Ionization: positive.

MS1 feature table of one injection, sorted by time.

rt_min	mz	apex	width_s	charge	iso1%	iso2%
12.96	140.994	2.6e1	11	-	-	-
12.97	532.276	2.4e1	9	-	-	-
12.98	565.212	3.5e1	9	-	-	-
12.98	223.992	2.6e1	4	-	-	-
12.98	117.960	1.6e1	8	-	-	-
12.99	186.976	3.5e1	5	-	-	-
12.99	241.882	2.1e1	4	-	-	-
12.99	334.311	2.0e1	6	-	-	-
13.00	473.150	1.6e1	5	-	-	-
13.00	154.967	1.5e1	4	-	-	-
13.01	137.967	2.2e1	8	-	-	-
13.02	165.994	1.8e1	6	-	-	-
13.02	100.011	1.7e1	6	-	-	-
13.02	588.369	1.7e1	4	-	-	-
13.03	140.998	2.4e1	6	-	-	-
13.04	158.964	4.4e1	14	-	-	-
13.04	563.209	2.2e1	8	-	-	-
13.06	491.278	2.6e1	3	-	-	-
13.08	141.987	3.7e1	14	-	-	-
13.08	115.966	3.4e1	108	-	-	-
13.09	243.891	2.3e1	6	-	-	-
13.10	223.987	1.9e1	7	-	-	-
13.11	241.887	2.9e1	5	-	-	-
13.12	143.963	4.0e1	11	-	-	-
13.12	184.987	5.9e1	27	-	-	-
13.13	140.995	3.2e1	7	-	-	-
13.14	113.015	2.9e1	13	-	-	-
13.14	243.885	2.5e1	5	-	-	-
13.16	128.955	1.5e1	5	-	-	-
13.17	223.989	2.4e1	4	-	-	-
13.17	353.270	2.2e1	5	-	-	-
13.18	156.990	1.5e1	8	-	-	-
13.18	524.294	1.4e1	7	-	-	-
13.21	182.966	3.4e1	9	-	-	-
13.22	140.998	2.4e1	3	-	-	-
13.23	263.239	1.9e1	4	-	-	-
13.23	158.970	2.9e1	4	-	-	-
13.25	186.979	3.5e1	7	-	-	-
13.25	165.988	2.3e1	17	-	-	-
13.25	223.993	2.1e1	4	-	-	-
13.25	142.991	1.6e1	9	-	-	-
13.27	417.236	4.6e1	4	-	-	-
13.28	140.994	3.1e1	15	-	-	-
13.28	419.279	2.0e1	3	-	-	-
13.28	137.969	1.6e1	10	-	-	-
13.29	243.888	3.0e1	13	-	-	-
13.29	125.971	1.6e1	5	-	-	-
13.30	338.281	3.7e1	5	-	-	-
13.30	458.246	1.6e1	4	-	-	-
13.31	141.962	5.2e1	7	-	-	-
13.31	154.985	2.7e1	7	-	-	-
13.32	457.234	4.8e1	10	-	-	-
13.32	491.171	3.8e1	6	-	-	-
13.35	140.997	3.1e1	8	-	-	-
13.35	223.989	2.2e1	13	-	-	-
13.39	113.014	2.0e1	5	-	-	-
13.39	145.959	1.8e1	6	-	-	-
13.41	158.966	2.6e1	8	-	-	-
13.42	443.261	2.9e1	11	-	-	-
13.42	101.072	1.7e1	27	-	-	-
13.43	461.270	4.4e1	7	1	35	-
13.45	517.189	2.2e1	12	-	-	-
13.45	491.276	7.1e1	16	-	-	-
13.45	943.530	3.1e1	4	-	-	-
13.45	143.966	3.1e1	4	-	-	-
13.45	336.335	2.4e1	3	-	-	-
13.45	353.271	1.8e1	4	-	-	-
13.46	484.269	3.6e1	3	-	-	-
13.46	641.123	1.5e1	5	-	-	-
13.47	509.292	4.6e1	4	-	-	-
13.47	186.982	2.6e1	3	-	-	-
13.47	580.216	2.2e1	9	-	-	-
13.47	999.430	1.5e1	6	-	-	-
13.47	1013.527	1.5e1	7	-	-	-
13.48	988.516	2.9e1	3	-	-	-
13.48	270.599	2.3e1	3	-	-	-
13.48	918.532	1.8e1	4	-	-	-
13.49	943.538	6.2e1	5	-	-	-
13.49	538.192	4.9e1	11	-	-	-
13.49	527.232	2.0e1	4	-	-	-
13.50	492.282	3.0e1	6	-	-	-
13.50	992.565	1.7e1	9	-	-	-
13.50	269.096	2.6e1	8	-	-	-
13.50	512.723	2.2e1	4	-	-	-
13.50	457.235	1.6e1	5	-	-	-
13.51	113.016	2.8e1	15	-	-	-
13.51	336.323	2.7e1	3	-	-	-
13.51	713.188	2.1e1	6	-	-	-
13.51	1024.455	2.0e1	10	-	-	-
13.51	339.283	1.9e1	5	-	-	-
13.51	532.367	1.7e1	6	-	-	-
13.52	141.985	3.0e1	7	-	-	-
13.52	944.535	2.7e1	9	-	-	-
13.52	510.225	2.7e1	3	-	-	-
13.52	1043.452	1.8e1	4	-	-	-
13.53	988.528	4.9e1	7	-	-	-
13.53	509.291	4.4e1	6	-	-	-
13.53	291.111	2.3e1	8	-	-	-
13.53	289.608	2.1e1	10	-	-	-
13.53	165.992	1.7e1	4	-	-	-
13.54	507.258	3.1e1	6	-	-	-
13.54	685.122	2.1e1	8	-	-	-
13.55	300.978	6.7e1	7	-	-	-
13.55	1021.446	6.2e1	7	-	-	-
13.55	473.263	5.2e1	10	-	-	-
13.55	967.533	4.2e1	6	-	-	-
13.55	917.509	3.2e1	8	-	-	-
13.55	1020.463	2.7e1	14	-	-	-
13.55	113.962	2.6e1	3	-	-	-
13.55	713.204	2.4e1	5	-	-	-
13.55	528.328	2.1e1	7	-	-	-
13.55	158.962	1.9e1	5	-	-	-
13.55	641.100	1.7e1	6	-	-	-
13.55	918.499	1.6e1	4	-	-	-
13.56	313.261	4.7e1	9	-	-	-
13.56	538.691	2.0e1	9	-	-	-
13.56	989.523	1.5e1	9	-	-	-
13.56	578.196	6.0e1	17	1	41	-
13.56	512.234	2.9e1	7	-	-	-
13.57	780.319	1.8e1	8	-	-	-
13.57	271.597	1.7e1	4	-	-	-
13.57	457.235	1.6e1	5	-	-	-
13.58	304.975	4.6e1	13	-	-	-
13.58	223.989	2.4e1	14	-	-	-
13.59	711.213	5.1e1	12	-	-	-
13.59	484.275	4.4e1	5	-	-	-
13.59	947.524	3.6e1	7	1	48	-
13.59	893.502	1.8e1	6	-	-	-
13.60	511.229	5.9e1	13	2	64	-
13.60	1019.455	4.7e1	7	-	-	-
13.60	291.610	4.3e1	10	-	-	-
13.60	619.118	1.6e1	6	-	-	-
13.61	1023.458	3.9e1	11	-	-	-
13.61	300.981	5.3e1	9	-	-	-
13.61	711.202	5.1e1	9	-	-	-
13.61	512.224	3.3e1	5	-	-	-
13.61	241.888	2.5e1	5	-	-	-
13.62	145.958	2.1e1	13	-	-	-
13.62	779.321	1.8e1	11	-	-	-
13.63	580.212	2.5e1	5	-	-	-
13.63	537.694	1.9e1	6	-	-	-
13.63	492.278	1.5e1	4	-	-	-
13.64	313.270	4.2e1	6	-	-	-
13.64	507.258	2.5e1	7	-	-	-
13.64	712.202	1.5e1	3	-	-	-
13.65	270.600	2.4e1	5	-	-	-
13.65	521.226	1.6e1	4	-	-	-
13.67	243.888	2.0e1	4	-	-	-
13.67	531.269	1.8e1	4	-	-	-
13.67	641.116	1.6e1	9	-	-	-
13.67	639.135	2.9e1	6	-	-	-
13.68	141.990	2.3e1	6	-	-	-
13.68	338.280	1.7e1	4	-	-	-
13.69	241.883	2.9e1	6	-	-	-
13.70	154.969	1.6e1	4	-	-	-
13.71	112.519	2.9e1	5	-	-	-
13.72	271.097	1.9e1	5	-	-	-
13.72	270.601	1.8e1	4	-	-	-
13.73	277.216	2.3e1	5	-	-	-
13.74	457.231	1.7e1	6	-	-	-
13.76	141.000	3.0e1	5	-	-	-
13.76	376.320	2.1e1	6	-	-	-
13.76	142.995	1.7e1	4	-	-	-
13.77	607.252	2.0e1	5	-	-	-
13.78	158.964	2.7e1	15	-	-	-
13.80	335.256	4.3e1	8	-	-	-
13.81	461.270	2.0e1	5	-	-	-
13.82	524.368	6.4e1	8	1	32	-
13.82	447.257	3.6e1	5	-	-	-
13.83	141.961	5.2e1	16	-	-	-
13.83	243.886	3.7e1	9	-	-	-
13.83	263.236	2.6e1	5	-	-	-
13.83	284.916	1.7e1	6	-	-	-
13.84	263.240	2.7e1	8	-	-	-
13.84	284.911	2.2e1	6	-	-	-
13.84	245.884	1.6e1	6	-	-	-
13.86	145.959	2.8e1	5	-	-	-
13.87	143.962	5.8e1	45	-	-	-
13.88	443.257	6.1e1	16	-	-	-
13.88	337.273	4.5e1	13	-	-	-
13.88	340.361	1.7e1	3	-	-	-
13.89	223.988	2.3e1	6	-	-	-
13.90	241.887	4.7e1	18	-	-	-
13.90	417.247	3.3e1	5	-	-	-
13.91	465.264	2.0e1	3	-	-	-
13.92	141.986	3.9e1	14	-	-	-
13.93	243.890	3.1e1	3	-	-	-
13.93	142.991	2.9e1	11	-	-	-
13.93	100.012	1.5e1	6	-	-	-
13.94	158.962	2.8e1	9	-	-	-
13.94	457.226	2.1e1	3	-	-	-
13.95	143.959	5.2e1	3	-	-	-
13.97	140.997	4.1e1	31	-	-	-
14.01	112.517	3.7e1	87	-	-	-
14.01	145.954	2.9e1	6	-	-	-
14.01	101.069	1.8e1	5	-	-	-
14.02	141.964	5.8e1	5	-	-	-
14.02	241.885	3.4e1	4	-	-	-
14.03	243.885	3.5e1	10	-	-	-
14.05	117.962	1.8e1	3	-	-	-
